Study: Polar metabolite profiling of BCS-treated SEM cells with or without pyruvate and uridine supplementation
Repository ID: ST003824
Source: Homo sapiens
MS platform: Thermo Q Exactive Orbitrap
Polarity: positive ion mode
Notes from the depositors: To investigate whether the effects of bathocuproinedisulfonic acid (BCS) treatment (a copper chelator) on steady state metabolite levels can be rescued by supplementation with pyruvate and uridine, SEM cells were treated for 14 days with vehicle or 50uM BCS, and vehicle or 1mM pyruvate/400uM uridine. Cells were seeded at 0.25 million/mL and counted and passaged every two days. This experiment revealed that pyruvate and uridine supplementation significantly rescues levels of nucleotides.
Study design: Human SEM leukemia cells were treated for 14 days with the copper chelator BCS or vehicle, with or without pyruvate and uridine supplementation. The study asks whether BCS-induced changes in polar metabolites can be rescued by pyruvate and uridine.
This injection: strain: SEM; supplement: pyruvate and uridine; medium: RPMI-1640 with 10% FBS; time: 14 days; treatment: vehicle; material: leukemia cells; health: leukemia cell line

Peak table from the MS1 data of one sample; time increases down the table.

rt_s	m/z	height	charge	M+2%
389	100.112	6.5e5	1	-
389	814.927	6.0e5	1	-
389	293.097	4.0e5	-	-
389	321.091	3.3e5	-	-
389	257.076	3.1e5	-	-
389	410.071	3.1e5	-	-
389	275.087	3.1e5	-	-
389	278.086	2.7e5	-	-
389	204.086	2.1e5	-	-
389	203.066	1.9e5	-	-
389	276.070	1.9e5	-	-
389	156.077	1.5e5	-	-
389	221.112	1.3e5	-	-
389	249.107	1.1e5	-	-
389	184.108	9.3e4	-	-
389	217.081	9.0e4	-	-
389	157.078	8.2e4	-	-
389	412.387	4.7e4	-	-
389	156.123	4.7e4	-	-
389	180.101	4.3e4	-	-
389	216.122	4.3e4	-	-
389	394.350	4.1e4	-	-
391	222.097	2.2e5	-	-
391	159.076	1.2e5	-	-
391	114.055	4.5e4	-	-
391	152.062	4.1e4	-	-
392	141.066	1.6e5	-	-
392	274.066	5.1e4	-	-
394	112.050	2.9e5	-	-
394	118.122	1.8e5	-	-
394	142.086	7.3e4	-	-
394	391.001	4.5e4	-	-
395	244.092	2.4e5	-	-
395	373.278	4.3e4	-	-
397	772.962	1.2e5	-	-
397	372.990	5.8e4	-	-
397	215.138	4.5e4	-	-
398	234.076	4.4e5	1	-
398	90.091	3.3e5	-	-
398	170.117	9.9e4	-	-
398	131.045	4.0e4	-	-
398	631.046	4.0e4	-	-
400	178.122	5.2e5	1	-
400	304.049	2.0e5	-	-
400	232.081	1.8e5	-	-
400	191.102	6.8e4	-	-
400	185.055	6.3e4	-	-
400	435.936	6.1e4	-	-
400	273.071	5.7e4	-	-
401	203.175	1.2e5	-	-
401	282.119	9.0e4	-	-
401	199.983	4.0e4	-	-
401	175.042	4.0e4	-	-
403	359.011	2.1e5	1	-
403	388.985	8.3e4	-	-
403	150.112	5.5e4	-	-
404	182.027	1.3e5	-	-
404	408.968	1.2e5	-	-
404	375.005	9.4e4	-	-
404	241.092	7.1e4	-	-
404	155.056	4.5e4	-	-
406	232.042	5.0e5	-	-
406	153.053	1.0e5	-	-
407	214.032	2.5e5	-	-
407	173.164	1.8e5	-	-
407	133.072	1.5e5	-	-
407	190.012	8.6e4	-	-
407	124.024	7.5e4	-	-
407	202.016	5.3e4	-	-
407	165.113	4.2e4	-	-
409	205.104	3.5e5	-	-
409	145.072	1.3e5	-	-
409	204.134	7.6e4	-	-
409	116.107	5.2e4	-	-
410	161.164	6.2e5	1	-
410	227.086	1.6e5	-	-
410	134.081	1.3e5	-	-
410	230.005	4.6e4	-	-
412	159.149	7.1e4	-	-
413	345.085	1.8e5	1	-
415	457.302	7.9e4	-	-
415	120.060	6.0e4	-	-
415	207.158	4.8e4	-	-
416	148.096	2.6e5	-	-
416	300.068	2.0e5	-	-
416	166.097	4.3e4	-	-
418	397.142	2.1e5	1	-
418	249.118	6.7e4	-	-
418	115.123	5.7e4	-	-
418	202.118	5.0e4	-	-
419	214.143	4.8e5	1	-
419	124.024	1.2e5	-	-
419	286.248	4.4e4	-	-
419	154.072	4.4e4	-	-
419	505.383	4.3e4	-	-
421	130.086	2.2e5	-	-
421	85.028	8.3e4	-	-
421	440.940	8.1e4	-	-
421	252.122	4.3e4	-	-
422	174.997	1.1e5	-	-
422	255.008	9.5e4	-	-
422	327.101	9.3e4	-	-
422	89.107	5.2e4	-	-
424	203.138	6.3e5	1	-
424	84.044	3.6e5	-	-
424	103.039	2.6e5	-	-
424	159.185	1.5e5	-	-
424	224.039	1.2e5	-	-
424	358.195	8.2e4	-	-
424	257.087	7.5e4	-	-
424	166.122	6.7e4	-	-
424	157.133	6.4e4	-	-
424	236.997	5.5e4	-	-
424	162.997	5.0e4	-	-
424	329.117	4.8e4	-	-
424	144.102	4.2e4	-	-
424	162.112	4.0e4	-	-
425	146.165	3.2e5	-	-
425	367.091	2.1e5	-	-
425	444.377	1.9e5	-	-
425	311.107	1.5e5	-	-
425	721.500	1.5e5	-	-
425	206.077	1.5e5	-	-
425	176.139	1.4e5	-	-
425	120.061	1.1e5	-	-
425	120.069	8.3e4	-	-
425	210.100	6.6e4	-	-
425	309.039	5.1e4	-	-
425	518.255	4.1e4	-	-
427	181.028	3.4e5	-	-
427	140.002	1.7e5	-	-
427	129.138	8.0e4	-	-
427	222.054	8.0e4	-	-
427	162.008	7.5e4	-	-
427	183.061	6.8e4	-	-
427	184.144	6.2e4	-	-
427	142.035	5.8e4	-	-
427	120.071	4.2e4	-	-
427	302.242	4.0e4	-	-
427	244.078	3.9e4	-	-
428	241.079	1.9e5	-	-
428	204.043	1.6e5	-	-
428	124.024	1.5e5	-	-
428	132.095	1.5e5	-	-
428	461.356	1.3e5	-	-
428	177.087	1.3e5	-	-
428	362.042	7.5e4	-	-
430	413.139	1.7e5	-	-
430	299.083	1.7e5	-	-
430	250.050	1.3e5	-	-
430	600.072	1.1e5	-	-
430	201.159	9.3e4	-	-
430	267.108	7.9e4	-	-
430	406.955	6.1e4	-	-
430	295.052	5.0e4	-	-
431	182.048	6.4e5	-	-
431	139.050	4.9e5	-	-
431	189.086	4.8e5	-	-
431	404.959	4.8e5	-	-
431	776.958	2.7e5	1	23
431	261.143	2.7e5	-	-
431	245.076	2.5e5	-	-
431	164.091	2.3e5	-	-
431	101.107	2.2e5	-	-
431	559.994	2.0e5	-	-
431	754.976	1.7e5	-	-
431	287.086	1.7e5	-	-
431	258.107	1.6e5	-	-
431	141.065	1.3e5	-	-
431	486.061	1.2e5	-	-
431	228.097	1.1e5	-	-
431	198.087	1.1e5	-	-
431	317.046	1.0e5	-	-
431	168.076	8.9e4	-	-
431	433.136	8.7e4	-	-
431	126.055	8.2e4	-	-
431	243.097	7.1e4	-	-
431	601.332	6.3e4	-	-
431	173.092	6.2e4	-	-
431	371.190	6.0e4	-	-
431	158.081	5.7e4	-	-
431	156.076	5.0e4	-	-
431	429.999	4.9e4	-	-
431	338.087	4.7e4	-	-
431	140.034	4.5e4	-	-
433	130.050	6.4e5	-	-
433	346.052	6.2e5	1	-
433	367.003	5.0e5	1	-
433	217.081	4.4e5	-	-
433	256.092	4.0e5	-	-
433	207.062	3.1e5	-	-
433	123.096	3.0e5	-	-
433	157.060	2.3e5	-	-
433	276.070	2.3e5	-	-
433	351.026	2.1e5	-	-
433	167.081	1.8e5	-	-
433	653.099	1.8e5	1	-
433	325.062	1.5e5	-	-
433	205.081	1.4e5	-	-
433	199.071	1.2e5	-	-
433	171.076	1.2e5	-	-
433	201.086	1.2e5	-	-
433	144.065	1.1e5	-	-
433	174.076	1.0e5	-	-
433	160.096	9.4e4	-	-
433	273.071	9.1e4	-	-
433	165.065	7.6e4	-	-
433	244.081	7.5e4	-	-
433	387.101	6.6e4	-	-
433	334.159	6.6e4	-	-
433	149.070	6.2e4	-	-
433	258.096	5.7e4	-	-
433	188.055	5.7e4	-	-
433	433.106	5.6e4	-	-
433	330.117	5.5e4	-	-
433	415.078	5.3e4	-	-
433	227.102	5.2e4	-	-
433	524.041	5.1e4	-	-
433	462.360	4.8e4	-	-
433	195.076	4.5e4	-	-
433	202.107	4.1e4	-	-
433	200.037	4.1e4	-	-
434	190.107	5.8e5	1	-
434	640.030	5.0e5	1	-
434	324.038	4.8e5	-	-
434	542.959	3.8e5	1	-
434	320.076	3.7e5	-	-
434	187.107	2.8e5	-	-
434	558.929	2.3e5	1	-
434	217.117	2.2e5	-	-
434	172.060	1.9e5	-	-
434	259.092	1.9e5	-	-
434	213.086	1.7e5	-	-
434	302.085	1.7e5	-	-
434	128.034	1.5e5	-	-
434	283.079	1.3e5	-	-
434	230.113	1.3e5	-	-
434	158.044	9.9e4	-	-
434	377.164	9.6e4	-	-
434	271.091	8.9e4	-	-
434	274.079	8.9e4	-	-
434	297.068	8.6e4	-	-
434	176.128	7.8e4	-	-
434	176.992	7.2e4	-	-
434	76.088	6.5e4	-	-
434	205.118	6.2e4	-	-
434	288.202	6.1e4	-	-
434	354.037	6.0e4	-	-
434	187.071	5.8e4	-	-
434	308.096	5.0e4	-	-
434	137.071	4.4e4	-	-
434	308.068	4.3e4	-	-
434	187.096	4.1e4	-	-
436	171.095	3.1e5	-	-
436	270.073	2.6e5	-	-
436	304.065	2.3e5	-	-
436	183.076	1.9e5	-	-
436	155.010	1.7e5	-	-
436	116.103	1.6e5	-	-
436	400.121	1.5e5	-	-
436	202.071	1.2e5	-	-
436	602.994	8.4e4	-	-
436	306.080	6.6e4	-	-
436	142.122	6.2e4	-	-
436	404.979	5.1e4	-	-
436	304.247	4.9e4	-	-
436	233.174	4.4e4	-	-
437	636.035	5.7e5	1	-
437	121.087	1.7e5	-	-
437	219.018	1.1e5	-	-
437	229.081	1.0e5	-	-
437	354.200	9.0e4	-	-
437	101.059	9.0e4	-	-
437	228.231	7.0e4	-	-
437	253.179	5.8e4	-	-
437	215.102	5.6e4	-	-
437	188.091	5.0e4	-	-
439	442.097	3.9e5	1	-
439	176.091	1.7e5	-	-
439	424.087	1.5e5	-	-
439	447.053	1.2e5	-	-
439	642.049	8.9e4	-	-
439	184.060	8.4e4	-	-
439	393.288	8.0e4	-	-
439	154.049	7.8e4	-	-
439	463.087	7.5e4	-	-
439	250.999	7.0e4	-	-
439	272.185	6.7e4	-	-
439	159.112	6.0e4	-	-
439	207.123	6.0e4	-	-
439	193.133	5.7e4	-	-
439	684.194	5.4e4	-	-
439	89.071	5.0e4	-	-
440	481.112	1.7e5	-	-
440	244.093	1.5e5	-	-
440	174.997	1.5e5	-	-
440	136.112	1.3e5	-	-
440	441.101	1.2e5	-	-
440	194.048	1.0e5	-	-
440	290.268	9.1e4	-	-
440	438.376	9.1e4	-	-
440	155.045	9.0e4	-	-
440	169.085	7.8e4	-	-
440	115.094	7.8e4	-	-
440	172.096	7.5e4	-	-
440	403.302	6.5e4	-	-
440	152.070	6.4e4	-	-
440	74.072	5.8e4	-	-
440	81.044	5.2e4	-	-
440	198.185	5.2e4	-	-
440	139.111	4.5e4	-	-
440	354.335	4.4e4	-	-
440	326.252	4.4e4	-	-
442	327.156	2.1e5	-	-
442	359.252	6.7e4	-	-
442	138.091	6.5e4	-	-
442	365.995	6.2e4	-	-
442	245.124	5.6e4	-	-
442	151.111	5.6e4	-	-
442	758.211	5.1e4	-	-
442	114.127	5.0e4	-	-
443	117.067	4.7e5	-	-
443	116.104	2.7e5	-	-
443	146.117	2.1e5	-	-
443	116.064	1.9e5	-	-
443	130.122	1.8e5	-	-
443	157.097	1.8e5	-	-
443	122.089	1.7e5	-	-
443	116.036	1.7e5	-	-
443	778.507	1.3e5	1	-
443	366.048	1.3e5	-	-
443	307.112	1.3e5	-	-
443	501.388	1.3e5	-	-
443	150.026	1.1e5	-	-
443	380.165	1.0e5	-	-
443	231.133	8.4e4	-	-
443	648.456	6.9e4	-	-
443	181.122	6.8e4	-	-
443	310.174	6.7e4	-	-
443	309.039	6.3e4	-	-
443	487.126	6.0e4	-	-
443	421.320	5.9e4	-	-
443	194.102	5.7e4	-	-
443	177.054	5.4e4	-	-
443	400.240	5.2e4	-	-
443	315.121	5.2e4	-	-
443	270.115	5.0e4	-	-
443	139.075	5.0e4	-	-
443	400.252	4.6e4	-	-
443	246.060	4.4e4	-	-
443	227.211	4.0e4	-	-
445	83.060	2.5e5	-	-
445	136.021	1.8e5	-	-
445	158.092	1.7e5	-	-
445	116.078	1.5e5	-	-
445	323.106	1.1e5	-	-
445	116.082	1.1e5	-	-
445	150.127	1.1e5	-	-
445	152.016	1.1e5	-	-
445	122.120	6.8e4	-	-
445	367.047	6.5e4	-	-
445	358.366	6.2e4	-	-
445	147.091	6.0e4	-	-
445	163.111	5.7e4	-	-
445	166.086	5.2e4	-	-
446	321.127	1.5e5	-	-
446	308.132	1.3e5	-	-
446	506.345	6.9e4	-	-
446	87.104	6.8e4	-	-
446	211.132	6.4e4	-	-
446	293.195	6.1e4	-	-
446	184.111	5.1e4	-	-
446	295.056	4.8e4	-	-
446	445.380	4.2e4	-	-
448	203.138	2.1e5	-	-
448	178.159	7.7e4	-	-
448	281.138	4.7e4	-	-
449	241.154	3.9e5	1	-
449	115.039	1.6e5	-	-
449	197.044	7.2e4	-	-
449	343.293	5.6e4	-	-
449	227.054	5.4e4	-	-
451	123.040	1.2e5	-	-
451	301.030	1.0e5	-	-
451	182.071	8.3e4	-	-
451	456.160	7.7e4	-	-
451	137.096	4.8e4	-	-
451	137.065	4.0e4	-	-
452	147.044	4.8e5	-	-
452	217.081	4.1e5	-	-
452	285.057	3.9e5	-	-
452	230.065	3.3e5	-	-
452	192.116	1.4e5	-	-
452	191.111	1.0e5	-	-
452	131.162	9.3e4	-	-
452	647.453	7.8e4	-	-
452	462.144	4.7e4	-	-
452	240.151	3.9e4	-	-
454	119.049	5.6e5	1	-
454	173.081	5.3e5	-	-
